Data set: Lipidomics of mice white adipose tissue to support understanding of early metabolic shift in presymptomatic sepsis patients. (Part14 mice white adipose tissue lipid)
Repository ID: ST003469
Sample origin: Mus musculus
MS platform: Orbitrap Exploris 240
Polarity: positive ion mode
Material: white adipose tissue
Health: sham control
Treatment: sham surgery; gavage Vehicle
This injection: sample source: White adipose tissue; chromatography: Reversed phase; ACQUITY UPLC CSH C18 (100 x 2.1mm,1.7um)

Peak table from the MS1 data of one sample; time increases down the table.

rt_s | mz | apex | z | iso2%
576 | 300.145 | 5.3e5 | - | -
576 | 225.043 | 5.1e5 | - | -
576 | 746.259 | 4.8e5 | - | -
576 | 825.231 | 4.2e5 | - | -
576 | 982.312 | 6.1e6 | 1 | 85
576 | 891.212 | 4.1e6 | 1 | -
576 | 801.162 | 2.9e6 | - | -
576 | 359.028 | 2.2e6 | 1 | 17
576 | 803.162 | 2.0e6 | 1 | -
576 | 845.291 | 1.5e6 | - | -
576 | 268.979 | 1.1e6 | - | -
576 | 429.089 | 1.0e6 | 1 | -
576 | 415.037 | 9.7e5 | - | -
576 | 703.214 | 9.7e5 | - | -
576 | 908.240 | 7.3e5 | - | -
576 | 869.290 | 7.3e5 | - | -
576 | 821.195 | 7.3e5 | - | -
576 | 341.018 | 4.3e5 | - | -
577 | 355.070 | 2.0e6 | - | -
577 | 950.178 | 8.9e5 | 1 | -
577 | 758.222 | 7.1e5 | 1 | -
577 | 901.184 | 7.0e5 | - | -
577 | 1062.216 | 6.0e5 | 1 | -
577 | 1030.295 | 5.6e5 | - | -
577 | 782.566 | 5.3e5 | - | -
577 | 446.121 | 4.2e5 | - | -
578 | 832.294 | 1.3e6 | - | -
578 | 833.295 | 1.3e6 | 1 | -
578 | 921.203 | 1.2e6 | - | -
578 | 920.202 | 1.1e6 | - | -
578 | 909.233 | 1.0e6 | 1 | 83
578 | 844.294 | 8.5e5 | - | -
578 | 894.299 | 7.8e5 | - | -
578 | 528.411 | 4.3e5 | - | -
578 | 970.295 | 1.5e6 | 1 | -
578 | 1056.332 | 8.2e5 | - | -
579 | 1001.269 | 4.5e6 | 1 | 53
579 | 1044.203 | 4.4e6 | 1 | 90
579 | 614.181 | 2.9e6 | 1 | -
579 | 802.163 | 2.4e6 | - | -
579 | 947.179 | 1.5e6 | - | -
579 | 931.253 | 1.2e6 | - | -
579 | 965.230 | 7.6e5 | 1 | -
580 | 1101.266 | 1.4e6 | 1 | 72
580 | 1048.201 | 1.4e6 | 1 | 30
580 | 983.244 | 4.6e5 | - | -
580 | 1000.268 | 4.0e6 | - | -
580 | 939.302 | 9.1e5 | - | -
581 | 1028.173 | 1.7e6 | - | -
581 | 1057.331 | 1.0e6 | 1 | -
581 | 876.182 | 5.1e5 | - | -
581 | 1028.297 | 4.9e5 | - | -
582 | 936.306 | 1.7e6 | 1 | 78
582 | 1100.266 | 1.3e6 | - | -
582 | 940.302 | 5.1e5 | - | -
582 | 875.181 | 4.7e5 | - | -
583 | 1029.173 | 1.6e6 | 1 | 61
583 | 1059.325 | 5.1e5 | - | -
583 | 967.320 | 3.8e5 | - | -
586 | 538.519 | 2.6e6 | 1 | -
586 | 520.509 | 1.8e6 | 1 | -
587 | 560.502 | 8.9e5 | 1 | -
587 | 1005.255 | 6.8e5 | - | -
587 | 587.465 | 5.2e5 | 1 | -
588 | 1160.232 | 2.7e6 | 1 | 109
588 | 1147.219 | 9.4e5 | 1 | 65
588 | 611.609 | 8.8e5 | 1 | -
588 | 1146.215 | 7.4e5 | - | -
588 | 1178.186 | 3.9e5 | 1 | 109
590 | 1132.201 | 3.0e6 | 1 | 92
590 | 952.301 | 1.1e6 | 1 | 82
590 | 912.214 | 4.8e5 | - | -
590 | 1131.185 | 4.5e5 | - | -
591 | 792.553 | 2.5e6 | 1 | 18
591 | 930.270 | 5.1e5 | - | -
591 | 1111.169 | 3.7e5 | - | -
591 | 862.253 | 1.2e6 | - | -
591 | 864.252 | 9.6e5 | - | -
591 | 813.611 | 5.5e5 | - | -
592 | 907.243 | 8.5e5 | 1 | -
592 | 982.332 | 5.0e5 | 1 | -
592 | 1084.236 | 4.0e5 | - | -
593 | 953.248 | 4.2e6 | 1 | -
593 | 1166.135 | 5.2e5 | 1 | -
593 | 1085.237 | 4.9e5 | - | -
593 | 956.245 | 4.6e5 | - | -
593 | 1164.136 | 3.9e5 | 1 | -
593 | 916.117 | 6.2e6 | - | -
593 | 901.136 | 3.5e6 | - | -
593 | 880.160 | 2.2e6 | 1 | 20
593 | 841.215 | 7.2e5 | 1 | -
593 | 1194.221 | 6.6e5 | - | -
593 | 832.582 | 4.5e5 | - | -
593 | 835.118 | 4.0e5 | - | -
595 | 896.300 | 7.8e5 | 1 | -
595 | 203.081 | 4.0e5 | - | -
595 | 917.115 | 5.7e6 | 1 | 37
595 | 900.184 | 4.8e6 | 1 | -
595 | 899.139 | 3.9e6 | 1 | -
595 | 877.160 | 3.9e6 | 1 | 80
595 | 902.138 | 2.3e6 | 1 | 26
595 | 840.216 | 2.0e6 | - | -
595 | 955.244 | 1.1e6 | - | -
595 | 895.095 | 8.4e5 | - | -
595 | 896.093 | 7.7e5 | - | -
596 | 895.072 | 9.2e5 | - | -
596 | 863.255 | 8.7e5 | - | -
596 | 896.069 | 8.6e5 | 1 | -
596 | 1195.218 | 7.8e5 | 1 | 55
596 | 594.244 | 5.3e5 | 1 | -
597 | 920.203 | 2.5e6 | 1 | -
597 | 908.196 | 1.0e6 | 1 | 90
597 | 865.249 | 4.9e5 | - | -
597 | 1088.250 | 8.3e5 | - | -
597 | 482.405 | 4.1e5 | - | -
599 | 1256.188 | 3.9e5 | 1 | -
599 | 1100.266 | 2.1e6 | - | -
600 | 1065.134 | 4.1e5 | 1 | 109
600 | 815.214 | 3.4e6 | 1 | 58
600 | 1086.245 | 9.4e5 | 1 | -
600 | 1104.263 | 6.9e5 | 1 | -
600 | 836.616 | 6.6e5 | 1 | -
601 | 1101.266 | 2.0e6 | 1 | 60
601 | 1073.235 | 1.7e6 | 1 | 52
601 | 878.285 | 4.2e5 | 1 | 54
602 | 582.509 | 3.6e6 | 1 | 9
602 | 854.249 | 5.6e5 | - | -
602 | 587.465 | 1.5e6 | 1 | 12
602 | 1089.248 | 4.9e5 | 1 | -
603 | 603.438 | 8.9e5 | 1 | 15
604 | 610.541 | 3.9e5 | - | -
605 | 1008.203 | 4.5e5 | 1 | 54
606 | 936.306 | 1.0e6 | 1 | 82
607 | 878.241 | 4.4e5 | 1 | -
608 | 1023.175 | 4.2e5 | 1 | 94
609 | 760.238 | 3.9e6 | 1 | 56
609 | 1002.247 | 3.6e6 | 1 | 90
609 | 1058.311 | 2.1e6 | 1 | 87
609 | 982.315 | 4.2e5 | 1 | -
610 | 1032.278 | 1.5e6 | - | -
610 | 550.218 | 4.3e5 | 1 | 38
610 | 954.285 | 3.9e5 | - | -
611 | 1044.293 | 1.8e6 | 1 | 42
612 | 967.211 | 1.5e6 | - | -
612 | 1033.277 | 8.5e5 | 1 | -
612 | 1040.300 | 4.5e6 | - | -
612 | 989.186 | 9.2e5 | - | -
612 | 1075.296 | 6.1e5 | 1 | 79
613 | 1026.284 | 5.5e6 | - | -
613 | 1028.284 | 5.0e6 | 1 | 59
613 | 1005.166 | 4.3e6 | 1 | 100
613 | 1042.299 | 3.9e6 | - | -
613 | 990.190 | 1.8e6 | - | -
613 | 968.212 | 1.5e6 | - | -
613 | 1074.297 | 4.8e5 | - | -
614 | 991.184 | 1.9e6 | 1 | 35
614 | 1010.253 | 9.0e5 | - | -
614 | 1025.261 | 4.4e5 | - | -
615 | 1027.285 | 5.2e6 | - | -
615 | 1011.252 | 1.3e6 | - | -
615 | 969.209 | 1.3e6 | 1 | -
615 | 1000.256 | 8.3e5 | 1 | -
615 | 998.247 | 7.1e5 | 1 | -
616 | 989.242 | 5.3e6 | 1 | 8
616 | 1041.300 | 4.4e6 | - | -
616 | 808.583 | 3.0e6 | - | -
616 | 1043.299 | 2.6e6 | - | -
616 | 824.557 | 5.7e5 | 1 | -
616 | 875.181 | 3.7e5 | - | -
616 | 859.690 | 3.7e5 | 1 | -
616 | 1019.261 | 3.7e5 | - | -
616 | 1196.219 | 3.7e5 | 1 | -
617 | 870.553 | 6.5e5 | - | -
618 | 809.586 | 1.5e6 | - | -
619 | 1195.220 | 3.8e5 | - | -
620 | 708.512 | 2.2e6 | 1 | 16
620 | 718.539 | 1.3e6 | 1 | -
620 | 1070.219 | 9.5e5 | - | -
620 | 952.301 | 4.4e5 | - | -
620 | 686.572 | 4.0e5 | 1 | -
620 | 1062.229 | 4.0e5 | 1 | -
621 | 1204.976 | 7.4e5 | - | -
621 | 1068.133 | 3.9e5 | - | -
621 | 812.616 | 2.0e6 | 1 | 17
621 | 679.471 | 5.0e5 | - | -
621 | 1065.133 | 4.6e5 | - | -
621 | 311.258 | 4.6e5 | - | -
622 | 728.229 | 4.2e6 | 1 | 47
622 | 636.556 | 4.0e6 | 1 | 10
622 | 1086.250 | 1.9e6 | 1 | 98
622 | 658.540 | 1.5e6 | 1 | 17
622 | 650.572 | 1.5e6 | 1 | -
622 | 573.488 | 1.0e6 | - | -
622 | 224.128 | 9.6e5 | - | -
622 | 591.499 | 8.9e5 | - | -
622 | 1071.218 | 8.9e5 | - | -
622 | 663.495 | 6.8e5 | 1 | -
622 | 337.274 | 4.8e5 | 1 | -
622 | 954.297 | 4.3e5 | - | -
623 | 629.454 | 6.4e6 | 1 | 15
623 | 1203.972 | 9.9e5 | - | -
623 | 722.529 | 9.1e5 | 1 | -
623 | 1066.134 | 6.1e5 | 1 | -
623 | 1149.306 | 5.9e5 | - | -
623 | 966.316 | 4.9e5 | - | -
623 | 981.335 | 4.0e5 | - | -
623 | 1205.979 | 3.7e5 | - | -
624 | 1148.305 | 4.8e5 | - | -
624 | 574.491 | 4.6e5 | - | -
625 | 1133.200 | 1.1e6 | - | -
625 | 968.298 | 6.5e5 | - | -
625 | 980.333 | 3.9e5 | - | -
627 | 1104.171 | 4.6e6 | 1 | -
627 | 760.238 | 2.3e6 | - | -
627 | 892.216 | 6.6e5 | - | -
627 | 932.205 | 5.1e5 | - | -
627 | 1151.304 | 4.5e5 | - | -
627 | 797.182 | 4.4e5 | - | -
627 | 948.179 | 4.2e5 | - | -
627 | 931.202 | 3.9e5 | - | -
627 | 876.267 | 4.3e6 | 1 | 71
627 | 857.148 | 3.7e6 | - | -
627 | 762.236 | 1.3e6 | 1 | -
627 | 954.281 | 1.2e6 | 1 | 70
627 | 1134.199 | 1.0e6 | 1 | -
627 | 1132.200 | 9.8e5 | - | -
627 | 816.300 | 6.6e5 | - | -
628 | 802.285 | 3.3e6 | 1 | 54
628 | 803.160 | 5.1e5 | - | -
629 | 890.283 | 2.1e6 | - | -
629 | 861.236 | 2.0e6 | - | -
629 | 930.249 | 6.5e5 | - | -
629 | 796.183 | 5.7e5 | - | -
629 | 1160.232 | 3.5e6 | 1 | 107
629 | 982.313 | 2.5e6 | 1 | 89
629 | 891.283 | 2.3e6 | 1 | -
629 | 858.148 | 2.2e6 | 1 | -
629 | 839.173 | 1.7e6 | - | -
629 | 835.117 | 7.8e5 | - | -
630 | 855.150 | 5.0e6 | 1 | -
630 | 744.260 | 2.3e6 | - | -
630 | 841.172 | 1.7e6 | 1 | -
630 | 746.260 | 1.4e6 | - | -
631 | 860.236 | 2.1e6 | - | -
632 | 372.102 | 1.4e6 | - | -
632 | 1012.304 | 3.3e6 | - | -
632 | 357.067 | 1.3e6 | - | -
633 | 445.120 | 2.8e6 | - | -
633 | 1001.111 | 2.4e6 | - | -
633 | 1024.305 | 2.2e6 | - | -
633 | 1015.303 | 1.8e6 | - | -
633 | 1061.347 | 1.7e6 | - | -
633 | 745.261 | 1.7e6 | - | -
633 | 269.978 | 1.3e6 | - | -
633 | 344.976 | 1.2e6 | - | -
633 | 801.163 | 9.6e5 | - | -
634 | 1044.335 | 4.3e6 | 1 | -
634 | 429.089 | 3.8e6 | - | -
634 | 356.070 | 2.6e6 | - | -
634 | 835.274 | 1.8e6 | - | -
634 | 613.480 | 1.3e6 | - | -
634 | 203.086 | 5.0e6 | - | -
634 | 966.251 | 4.8e6 | 1 | -
634 | 999.465 | 4.0e6 | 1 | -
634 | 225.043 | 3.0e6 | - | -
634 | 983.266 | 2.5e6 | - | -
634 | 249.577 | 2.5e6 | - | -
634 | 415.037 | 2.0e6 | - | -
634 | 250.076 | 1.9e6 | 2 | -
634 | 1000.074 | 1.9e6 | - | -
634 | 227.451 | 1.8e6 | - | -
634 | 249.818 | 1.6e6 | - | -
634 | 1007.231 | 1.4e6 | - | -
635 | 1039.315 | 4.6e6 | - | -
635 | 1049.299 | 2.1e6 | - | -
635 | 1054.425 | 1.8e6 | - | -
635 | 249.568 | 1.4e6 | - | -
635 | 250.318 | 1.1e6 | - | -
636 | 999.114 | 4.3e6 | 1 | -
636 | 285.010 | 4.1e6 | - | -
636 | 308.026 | 2.8e6 | - | -
636 | 249.827 | 2.3e6 | - | -
636 | 341.018 | 2.2e6 | - | -
636 | 227.022 | 1.9e6 | - | -
636 | 1000.501 | 1.8e6 | - | -
636 | 250.325 | 1.6e6 | - | -
636 | 227.448 | 1.3e6 | - | -
636 | 1022.218 | 6.1e6 | 1 | 29
636 | 1025.301 | 5.2e6 | - | -
636 | 1014.304 | 2.7e6 | - | -
636 | 1002.176 | 2.6e6 | - | -
636 | 1013.305 | 2.5e6 | - | -
636 | 281.051 | 2.1e6 | - | -
636 | 430.089 | 1.9e6 | - | -
636 | 744.554 | 1.9e6 | - | -
636 | 1051.301 | 1.9e6 | - | -
636 | 751.561 | 1.3e6 | - | -
636 | 446.121 | 1.1e6 | - | -
636 | 431.086 | 9.3e5 | - | -
637 | 357.067 | 1.5e6 | - | -
638 | 764.574 | 4.4e6 | - | -
638 | 745.556 | 1.5e6 | - | -
638 | 371.101 | 4.0e6 | - | -
638 | 736.500 | 1.5e6 | - | -
638 | 1050.302 | 1.3e6 | - | -
638 | 463.131 | 1.1e6 | - | -
638 | 629.196 | 1.0e6 | - | -
639 | 722.528 | 4.0e6 | - | -
639 | 750.559 | 2.0e6 | - | -
639 | 685.436 | 1.7e6 | - | -
639 | 778.234 | 7.6e5 | - | -
640 | 765.577 | 2.0e6 | - | -
640 | 614.484 | 8.0e5 | - | -
640 | 708.512 | 6.2e6 | - | -
640 | 928.251 | 1.4e6 | - | -
640 | 1398.991 | 1.2e6 | 1 | -
640 | 297.082 | 9.0e5 | - | -
640 | 250.068 | 8.2e5 | - | -
641 | 723.532 | 1.9e6 | - | -
641 | 686.439 | 1.3e6 | - | -
641 | 819.279 | 1.1e6 | - | -
641 | 238.099 | 1.1e6 | - | -
641 | 702.413 | 6.7e5 | - | -
642 | 820.278 | 9.6e5 | - | -
642 | 760.237 | 9.4e5 | - | -
642 | 709.515 | 3.5e6 | - | -
642 | 702.214 | 1.5e6 | 1 | 52
642 | 982.313 | 8.8e5 | 1 | -
643 | 929.251 | 8.1e5 | - | -
643 | 684.203 | 6.3e5 | 1 | -
643 | 240.096 | 3.7e5 | - | -
644 | 777.234 | 8.2e5 | - | -
644 | 1045.279 | 4.6e5 | - | -
645 | 1045.293 | 4.9e5 | - | -
646 | 990.235 | 2.2e6 | 1 | 12
646 | 554.176 | 8.3e5 | - | -
647 | 950.201 | 1.2e6 | 1 | 44
647 | 282.905 | 3.9e5 | - | -
647 | 1012.261 | 3.4e6 | 1 | 80
647 | 818.279 | 1.3e6 | - | -
647 | 670.241 | 4.2e5 | - | -
648 | 1040.303 | 2.1e6 | 1 | 92
648 | 1194.221 | 8.3e5 | - | -
648 | 949.199 | 8.2e5 | - | -
648 | 1007.167 | 5.0e5 | - | -
649 | 936.305 | 6.1e5 | 1 | 77
649 | 1006.171 | 4.7e5 | - | -
649 | 1005.167 | 4.5e5 | - | -
650 | 705.213 | 3.7e5 | - | -
655 | 776.236 | 8.2e5 | - | -
657 | 855.151 | 7.2e5 | 1 | 80
657 | 890.283 | 4.0e5 | 1 | -
657 | 613.481 | 1.2e6 | - | -
657 | 877.267 | 7.0e5 | - | -
657 | 1120.219 | 4.0e5 | 1 | 38
658 | 1040.331 | 1.2e6 | 1 | 72
658 | 1060.312 | 4.4e5 | 1 | 37
659 | 862.251 | 2.3e6 | 1 | 73
659 | 817.193 | 1.5e6 | 1 | 63
659 | 866.249 | 4.7e5 | - | -
659 | 769.454 | 4.6e5 | - | -
659 | 1251.284 | 3.9e5 | - | -
659 | 938.249 | 3.7e5 | 1 | 78
659 | 608.525 | 3.1e6 | 1 | 9
659 | 910.217 | 1.6e6 | 1 | 77
659 | 660.556 | 6.9e5 | 1 | -
660 | 629.454 | 5.6e5 | 1 | -
660 | 617.514 | 3.9e6 | 1 | 11
660 | 599.503 | 1.2e6 | 1 | 16
660 | 1160.232 | 1.1e6 | - | -
660 | 876.266 | 9.4e5 | - | -
660 | 701.466 | 8.5e5 | 1 | -
660 | 865.249 | 8.3e5 | - | -
660 | 614.484 | 6.0e5 | 1 | -
660 | 1148.217 | 3.9e5 | - | -
660 | 678.549 | 3.7e5 | - | -
661 | 1256.003 | 3.7e6 | 1 | 37
661 | 1104.170 | 1.9e6 | 1 | 110
661 | 690.603 | 1.6e6 | 1 | 13
661 | 1135.196 | 3.7e5 | - | -
662 | 337.274 | 1.5e6 | - | -
662 | 1161.233 | 1.3e6 | 1 | 71
662 | 648.556 | 5.6e5 | 1 | -
662 | 745.557 | 3.7e6 | - | -
662 | 720.591 | 4.6e5 | 1 | -
664 | 1102.266 | 4.4e6 | - | -
664 | 746.560 | 1.1e6 | 1 | -
664 | 882.242 | 8.2e5 | - | -
664 | 774.601 | 5.2e5 | 1 | -
665 | 1132.201 | 5.2e5 | 1 | -
665 | 1090.248 | 5.0e5 | 1 | -
665 | 766.536 | 4.7e5 | 1 | -
666 | 801.162 | 5.9e5 | 1 | 52
666 | 906.275 | 3.7e5 | - | -
666 | 878.245 | 4.1e6 | 1 | 69
666 | 812.616 | 2.7e6 | 1 | 15
667 | 224.128 | 9.1e5 | - | -
668 | 752.560 | 5.8e5 | 1 | 16
669 | 776.559 | 7.8e5 | - | -
669 | 1178.188 | 5.8e5 | 1 | 101
